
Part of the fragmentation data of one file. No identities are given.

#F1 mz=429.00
strong (>30%): 73.0000 113.0000 147.0000 255.0000 270.0000
medium (5-30%): 74.0000 75.0000 85.0000 86.0000 99.0000 100.0000 106.0000 114.0000 120.0000 131.0000 133.0000 140.0000 148.0000 158.0000 239.0000 256.0000 257.0000 271.0000
weak (<5%): 112.0000 115.0000 117.0000 149.0000 185.0000

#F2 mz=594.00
strong (>30%): 73.0000 361.0000
medium (5-30%): 74.0000 75.0000 103.0000 117.0000 129.0000 147.0000 169.0000 191.0000 204.0000 217.0000 271.0000 362.0000 363.0000
weak (<5%): 81.0000 133.0000 148.0000 149.0000 170.0000 189.0000 205.0000 218.0000 243.0000

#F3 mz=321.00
strong (>30%): 255.0000
medium (5-30%): 120.0000 156.0000 256.0000 257.0000 270.0000 271.0000
weak (<5%): 196.0000

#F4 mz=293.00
strong (>30%): 73.0000 86.0000 154.0000 174.0000
medium (5-30%): 74.0000 82.0000 87.0000 89.0000 100.0000 102.0000 104.0000 130.0000 155.0000 156.0000 175.0000
weak (<5%): 101.0000 113.0000 131.0000 176.0000 227.0000

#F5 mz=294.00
strong (>30%): 73.0000 86.0000 174.0000
medium (5-30%): 74.0000 100.0000 130.0000 154.0000 155.0000 156.0000 175.0000 176.0000
weak (<5%): 87.0000 89.0000 102.0000 227.0000

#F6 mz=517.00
strong (>30%): 73.0000 103.0000
medium (5-30%): 74.0000 75.0000 89.0000 133.0000 147.0000 217.0000 307.0000
weak (<5%): 104.0000 105.0000 117.0000 129.0000 160.0000 189.0000 218.0000

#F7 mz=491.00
strong (>30%): 73.0000
medium (5-30%): 74.0000 75.0000 103.0000 147.0000 217.0000
weak (<5%): 129.0000 133.0000 218.0000

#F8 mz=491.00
strong (>30%): 73.0000
medium (5-30%): 74.0000 75.0000 103.0000 129.0000 147.0000 217.0000
weak (<5%): 133.0000 218.0000

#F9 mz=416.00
strong (>30%): 73.0000 147.0000
medium (5-30%): 74.0000 75.0000 89.0000 103.0000 117.0000 130.0000 133.0000 148.0000 161.0000 205.0000
weak (<5%): 100.0000 101.0000 131.0000 149.0000 206.0000

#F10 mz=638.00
strong (>30%): 73.0000
medium (5-30%): 74.0000 75.0000 89.0000 103.0000 117.0000 129.0000 130.0000 133.0000 147.0000 157.0000 189.0000 244.0000
weak (<5%): 158.0000 161.0000 163.0000 205.0000

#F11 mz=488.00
strong (>30%): 73.0000 147.0000 191.0000 204.0000
medium (5-30%): 74.0000 75.0000 103.0000 117.0000 129.0000 133.0000 148.0000 189.0000 192.0000 205.0000 206.0000 217.0000
weak (<5%): 131.0000 143.0000 149.0000 193.0000 218.0000

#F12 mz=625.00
strong (>30%): 73.0000 147.0000 352.0000 353.0000
medium (5-30%): 70.0000 71.0000 72.0000 84.0000 85.0000 86.0000 99.0000 100.0000 131.0000 156.0000 158.0000 169.0000 171.0000 202.0000 238.0000 264.0000 280.0000 331.0000 351.0000 354.0000 367.0000 368.0000
weak (<5%): 180.0000 355.0000
